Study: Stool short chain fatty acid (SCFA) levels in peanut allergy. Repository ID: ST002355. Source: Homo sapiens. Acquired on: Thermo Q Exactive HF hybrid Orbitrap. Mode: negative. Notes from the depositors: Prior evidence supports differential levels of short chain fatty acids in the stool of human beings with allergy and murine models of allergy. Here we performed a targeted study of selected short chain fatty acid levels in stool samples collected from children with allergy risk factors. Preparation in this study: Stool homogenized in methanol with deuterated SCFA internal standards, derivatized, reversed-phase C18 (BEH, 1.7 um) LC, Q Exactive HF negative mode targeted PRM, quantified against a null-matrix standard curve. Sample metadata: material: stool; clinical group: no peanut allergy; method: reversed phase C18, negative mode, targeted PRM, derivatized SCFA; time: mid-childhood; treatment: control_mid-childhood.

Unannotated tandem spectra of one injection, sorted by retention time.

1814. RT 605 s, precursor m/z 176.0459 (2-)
65.0133;69%,
65.9973;54%,
82.0400;49%,
91.0290;48%,
105.0446;47%,
106.0402;67%,
134.0347;100%,
149.0339;44%,
149.0442;61%,
176.0429;51%

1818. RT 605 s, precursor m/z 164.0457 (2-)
65.9973;52%,
81.0445;50%,
82.0398;87%,
83.0240;57%,
91.0290;82%,
95.0239;47%,
121.0507;55%,
122.0346;75%,
137.0347;100%,
164.0449;79%

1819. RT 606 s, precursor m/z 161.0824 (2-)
65.0133;40%,
91.0289;33%,
96.0558;19%,
106.0400;19%,
119.0236;19%,
119.0602;25%,
120.0555;25%,
121.0267;21%,
134.0348;100%,
161.0827;40%

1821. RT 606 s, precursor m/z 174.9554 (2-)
65.0133;14%,
105.0447;10%,
106.0400;13%,
118.9651;23%,
121.0397;13%,
133.0393;18%,
133.0508;10%,
134.0349;25%,
146.9603;100%,
148.0505;44%

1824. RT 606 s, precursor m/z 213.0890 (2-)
65.0134;40%,
66.0085;29%,
83.0241;39%,
106.0398;44%,
144.0556;36%,
159.0669;32%,
171.0669;100%,
186.0650;50%,
186.0783;57%,
213.0892;38%

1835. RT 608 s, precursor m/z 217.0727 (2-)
65.0132;48%,
82.0398;100%,
83.0238;42%,
106.0398;69%,
121.0502;39%,
134.0341;40%,
147.0665;42%,
148.0502;63%,
190.0594;55%,
217.0731;60%

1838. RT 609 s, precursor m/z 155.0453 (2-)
65.0131;35%,
83.0237;22%,
84.0439;17%,
89.0133;37%,
101.0132;48%,
110.0347;21%,
112.0504;27%,
125.0340;17%,
128.0243;100%,
128.0333;19%

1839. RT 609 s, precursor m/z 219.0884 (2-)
81.0444;44%,
82.0399;100%,
83.0237;72%,
105.0443;51%,
106.0398;54%,
109.0394;67%,
148.0502;49%,
150.0666;55%,
192.0769;72%,
219.0870;51%

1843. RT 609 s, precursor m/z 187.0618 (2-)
65.0132;25%,
65.9973;20%,
91.0291;15%,
106.0396;16%,
121.0507;35%,
133.0395;43%,
145.0507;22%,
146.0347;16%,
160.0502;100%,
187.0611;45%

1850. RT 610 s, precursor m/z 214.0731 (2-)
65.0134;37%,
106.0399;55%,
130.0399;28%,
144.0552;33%,
160.0503;74%,
171.0671;32%,
172.0625;23%,
173.0450;27%,
187.0615;100%,
214.0732;67%

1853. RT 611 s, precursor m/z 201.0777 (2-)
65.0133;38%,
82.0397;24%,
91.0289;27%,
132.0554;48%,
133.0395;31%,
147.0552;31%,
160.0502;29%,
174.0644;100%,
174.0786;25%,
201.0760;78%

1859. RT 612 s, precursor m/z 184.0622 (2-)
65.0133;15%,
91.0288;6%,
106.0398;8%,
115.0292;7%,
116.0243;6%,
130.0399;20%,
142.0399;6%,
144.0425;9%,
157.0510;100%,
184.0622;20%

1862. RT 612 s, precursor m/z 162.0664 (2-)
65.0133;51%,
81.0446;26%,
82.0397;32%,
91.0290;35%,
120.0555;66%,
121.0396;61%,
121.0510;54%,
132.0556;27%,
135.0554;98%,
162.0655;100%

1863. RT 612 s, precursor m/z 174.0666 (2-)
65.0134;30%,
82.0397;22%,
105.0446;23%,
106.0398;24%,
132.0555;43%,
134.0586;31%,
146.9602;100%,
147.0549;25%,
147.0667;52%,
174.0639;28%

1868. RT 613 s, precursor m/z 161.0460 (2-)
65.0134;33%,
91.0290;32%,
96.0555;18%,
106.0401;21%,
119.0237;18%,
119.0602;24%,
120.0555;23%,
121.0271;19%,
134.0347;100%,
161.0459;45%

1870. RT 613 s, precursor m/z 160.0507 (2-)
65.0133;16%,
65.9973;10%,
91.0290;26%,
106.0399;18%,
118.0398;12%,
119.0240;14%,
120.0429;9%,
133.0394;57%,
133.0508;100%,
160.0499;36%

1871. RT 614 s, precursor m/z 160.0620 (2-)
65.0132;13%,
66.0085;10%,
91.0290;22%,
106.0399;20%,
118.0398;13%,
119.0241;14%,
120.0430;10%,
132.0553;10%,
133.0396;51%,
133.0509;100%

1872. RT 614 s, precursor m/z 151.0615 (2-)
65.0134;34%,
67.0288;31%,
81.0445;29%,
82.0286;28%,
82.0398;63%,
83.0239;100%,
109.0395;84%,
110.0349;33%,
124.0502;71%,
151.0618;32%

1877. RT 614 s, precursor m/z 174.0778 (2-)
65.0132;36%,
82.0398;24%,
106.0399;26%,
132.0556;44%,
133.0393;21%,
133.0507;24%,
134.0585;35%,
146.9602;100%,
147.0546;25%,
147.0664;50%

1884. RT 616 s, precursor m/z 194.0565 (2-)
68.0129;70%,
82.0399;28%,
83.0241;18%,
91.0290;100%,
106.0397;22%,
109.0399;17%,
121.0396;39%,
123.0557;18%,
124.0505;19%,
167.0340;36%

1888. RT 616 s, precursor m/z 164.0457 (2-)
82.0397;18%,
91.0291;16%,
116.0369;29%,
119.0239;12%,
122.0235;13%,
122.0346;12%,
133.0396;13%,
137.0347;48%,
146.0350;100%,
164.0454;44%

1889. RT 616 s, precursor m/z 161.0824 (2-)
65.0133;43%,
65.9974;19%,
91.0290;31%,
106.0399;18%,
119.0605;29%,
120.0190;21%,
120.0556;22%,
121.0271;20%,
134.0347;100%,
161.0826;34%

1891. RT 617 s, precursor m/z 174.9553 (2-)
65.0133;15%,
106.0398;14%,
118.9652;21%,
121.0398;13%,
132.0557;12%,
133.0393;20%,
133.0507;13%,
134.0349;29%,
146.9602;100%,
148.0506;46%

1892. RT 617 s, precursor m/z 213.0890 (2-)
65.0133;41%,
83.0239;41%,
106.0403;40%,
130.0399;29%,
144.0560;34%,
147.0666;26%,
159.0676;28%,
171.0668;100%,
186.0649;31%,
186.0784;56%

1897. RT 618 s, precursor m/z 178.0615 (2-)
65.9973;34%,
81.0444;33%,
82.0399;100%,
108.0554;35%,
109.0395;57%,
121.0393;41%,
136.0499;66%,
151.0496;63%,
151.0618;53%,
178.0598;51%

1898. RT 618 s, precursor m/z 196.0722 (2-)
65.0132;20%,
82.0397;10%,
91.0288;12%,
106.0397;21%,
109.0394;17%,
123.0548;22%,
129.0317;11%,
130.0398;26%,
142.0399;76%,
169.0510;100%

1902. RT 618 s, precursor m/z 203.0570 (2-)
82.0399;70%,
106.0398;74%,
120.0555;78%,
132.0553;59%,
133.0511;72%,
134.0350;68%,
161.0833;63%,
176.0450;97%,
176.0801;100%,
203.0545;66%

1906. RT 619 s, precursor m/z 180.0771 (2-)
67.0289;62%,
81.0447;73%,
82.0398;65%,
83.0237;60%,
97.0393;59%,
109.0395;100%,
110.0347;63%,
138.0663;70%,
153.0662;79%,
180.0771;88%

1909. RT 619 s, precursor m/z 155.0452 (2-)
58.0285;17%,
65.0132;23%,
89.0131;30%,
90.0081;18%,
96.0077;17%,
98.0234;20%,
101.0134;45%,
110.0236;20%,
112.0504;21%,
128.0244;100%

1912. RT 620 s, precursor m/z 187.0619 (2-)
65.0133;29%,
91.0290;18%,
106.0400;15%,
118.0399;16%,
119.0238;15%,
121.0506;35%,
133.0400;43%,
145.0499;22%,
160.0503;100%,
187.0607;54%

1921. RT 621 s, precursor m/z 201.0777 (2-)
65.0132;41%,
106.0399;34%,
132.0555;49%,
133.0392;30%,
147.0548;31%,
159.0667;35%,
160.0506;47%,
174.0643;100%,
174.0789;30%,
201.0761;77%

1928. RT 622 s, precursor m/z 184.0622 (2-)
65.0133;18%,
91.0290;4%,
106.0395;8%,
115.0289;11%,
116.0243;5%,
130.0400;22%,
142.0399;7%,
144.0423;9%,
157.0509;100%,
184.0638;14%

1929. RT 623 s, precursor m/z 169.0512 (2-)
65.0133;9%,
82.0396;6%,
83.0245;4%,
89.0133;6%,
115.0291;25%,
127.0505;6%,
129.0320;16%,
142.0401;100%,
169.0510;74%

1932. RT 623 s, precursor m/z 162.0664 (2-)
65.0133;51%,
65.9972;28%,
82.0398;29%,
91.0288;26%,
120.0555;80%,
121.0397;51%,
121.0510;49%,
132.0554;28%,
135.0554;98%,
162.0656;100%

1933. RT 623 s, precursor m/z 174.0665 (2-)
65.0133;35%,
82.0400;23%,
106.0399;27%,
132.0555;46%,
133.0510;24%,
134.0583;31%,
146.9602;100%,
147.0551;30%,
147.0668;56%,
174.0637;32%

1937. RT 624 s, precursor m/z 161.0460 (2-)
65.0133;37%,
91.0289;26%,
96.0555;20%,
106.0397;23%,
119.0241;22%,
119.0603;27%,
120.0554;20%,
121.0270;22%,
134.0347;100%,
161.0456;44%

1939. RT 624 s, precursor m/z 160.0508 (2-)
65.0133;14%,
91.0290;26%,
106.0399;20%,
118.0400;14%,
119.0240;15%,
120.0430;10%,
132.0553;9%,
133.0397;50%,
133.0510;100%,
160.0501;31%

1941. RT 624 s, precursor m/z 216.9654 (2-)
65.9972;6%,
82.0399;9%,
106.0399;7%,
134.0349;6%,
147.0662;5%,
148.0505;8%,
170.9721;27%,
175.0618;6%,
190.0587;10%,
216.9654;100%

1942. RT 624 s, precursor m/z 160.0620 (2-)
65.0133;14%,
65.9974;9%,
91.0289;23%,
106.0399;18%,
118.0395;11%,
119.0240;15%,
120.0314;10%,
120.0426;10%,
133.0392;50%,
133.0504;100%

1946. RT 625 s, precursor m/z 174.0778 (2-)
65.0133;47%,
82.0400;28%,
106.0399;36%,
132.0555;56%,
133.0396;26%,
133.0510;26%,
134.0585;40%,
146.9601;100%,
147.0552;27%,
147.0668;64%

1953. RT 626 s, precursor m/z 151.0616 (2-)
67.0289;33%,
81.0447;32%,
82.0399;51%,
83.0238;100%,
108.0556;25%,
109.0396;69%,
110.0236;26%,
110.0348;34%,
124.0504;64%,
151.0619;28%

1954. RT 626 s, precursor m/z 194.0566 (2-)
68.0130;59%,
82.0400;30%,
83.0240;25%,
91.0290;100%,
106.0397;19%,
109.0396;20%,
121.0396;57%,
123.0554;17%,
124.0505;25%,
167.0351;30%

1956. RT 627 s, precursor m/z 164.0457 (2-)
65.9973;57%,
81.0446;48%,
82.0399;99%,
83.0238;55%,
91.0290;76%,
121.0397;50%,
121.0508;63%,
122.0347;77%,
137.0349;100%,
164.0448;67%

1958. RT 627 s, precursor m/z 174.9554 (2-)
65.0133;15%,
91.0290;10%,
106.0400;14%,
118.9651;19%,
121.0398;12%,
132.0556;10%,
133.0395;17%,
134.0349;25%,
146.9602;100%,
148.0506;42%

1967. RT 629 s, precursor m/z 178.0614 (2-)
82.0399;100%,
108.0552;33%,
109.0395;57%,
119.0237;34%,
121.0392;37%,
136.0504;67%,
137.0341;34%,
151.0496;74%,
151.0616;53%,
178.0599;58%

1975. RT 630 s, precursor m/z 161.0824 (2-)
65.0133;38%,
91.0290;33%,
96.0555;23%,
106.0397;20%,
119.0600;26%,
120.0190;22%,
120.0555;23%,
121.0268;19%,
134.0348;100%,
161.0825;44%

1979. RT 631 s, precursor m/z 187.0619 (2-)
65.0133;28%,
91.0288;22%,
106.0399;16%,
118.0398;16%,
121.0507;35%,
132.0556;16%,
133.0397;43%,
145.0509;25%,
160.0503;100%,
187.0607;56%

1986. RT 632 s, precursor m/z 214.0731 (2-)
65.0134;32%,
82.0399;23%,
106.0398;42%,
130.0403;29%,
144.0557;27%,
146.0347;22%,
160.0504;62%,
171.0675;22%,
187.0619;100%,
214.0733;51%

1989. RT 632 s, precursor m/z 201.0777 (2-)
65.0132;41%,
82.0399;29%,
132.0555;49%,
133.0395;34%,
147.0550;36%,
159.0666;31%,
160.0501;37%,
174.0643;100%,
174.0787;29%,
201.0762;75%

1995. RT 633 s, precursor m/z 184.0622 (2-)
65.0133;18%,
91.0287;6%,
106.0395;7%,
115.0291;11%,
130.0398;21%,
142.0395;9%,
143.0348;6%,
144.0429;13%,
157.0510;100%,
184.0618;14%

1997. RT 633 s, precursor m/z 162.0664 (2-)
65.0133;48%,
67.0289;21%,
81.0446;23%,
82.0398;24%,
91.0290;29%,
120.0554;69%,
121.0393;45%,
121.0505;51%,
135.0556;81%,
162.0656;100%

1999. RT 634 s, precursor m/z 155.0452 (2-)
52.9054;20%,
58.0286;15%,
65.0132;14%,
83.0240;17%,
89.0133;29%,
101.0132;34%,
112.0505;17%,
113.0344;22%,
128.0244;100%,
128.0343;19%

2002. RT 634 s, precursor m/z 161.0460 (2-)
65.0133;34%,
65.9973;19%,
91.0288;31%,
96.0556;19%,
106.0398;22%,
119.0604;29%,
120.0556;23%,
121.0275;18%,
134.0348;100%,
161.0459;43%

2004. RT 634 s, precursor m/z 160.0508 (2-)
65.0133;14%,
65.9974;10%,
91.0289;29%,
106.0398;19%,
118.0399;12%,
119.0238;15%,
120.0429;12%,
133.0395;53%,
133.0508;100%,
160.0501;34%

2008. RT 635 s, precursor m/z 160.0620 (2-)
65.0132;14%,
65.9973;9%,
66.0084;9%,
91.0289;23%,
106.0400;20%,
118.0399;10%,
119.0240;13%,
120.0428;9%,
133.0396;49%,
133.0510;100%

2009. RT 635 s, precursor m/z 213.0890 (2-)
65.0132;32%,
83.0239;37%,
106.0400;48%,
121.0506;32%,
130.0395;33%,
144.0551;34%,
159.0674;37%,
171.0668;100%,
186.0646;37%,
186.0781;62%

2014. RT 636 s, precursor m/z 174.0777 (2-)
65.0133;41%,
82.0399;22%,
106.0399;31%,
132.0553;56%,
133.0393;21%,
133.0506;27%,
134.0585;35%,
146.9602;100%,
147.0548;31%,
147.0664;61%

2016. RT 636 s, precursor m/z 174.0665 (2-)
65.0133;41%,
82.0399;30%,
106.0397;28%,
132.0555;57%,
133.0509;25%,
134.0588;32%,
146.9601;100%,
147.0551;27%,
147.0667;69%,
174.0639;45%

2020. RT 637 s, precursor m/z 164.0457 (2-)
65.0133;45%,
65.9972;70%,
82.0398;100%,
83.0240;51%,
91.0289;92%,
95.0239;55%,
121.0507;59%,
122.0347;76%,
137.0344;91%,
164.0452;81%

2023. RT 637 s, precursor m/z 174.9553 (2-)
65.0133;17%,
106.0400;15%,
118.9651;21%,
121.0398;13%,
132.0556;13%,
133.0396;18%,
134.0350;26%,
146.9602;100%,
148.0505;42%,
174.9555;11%
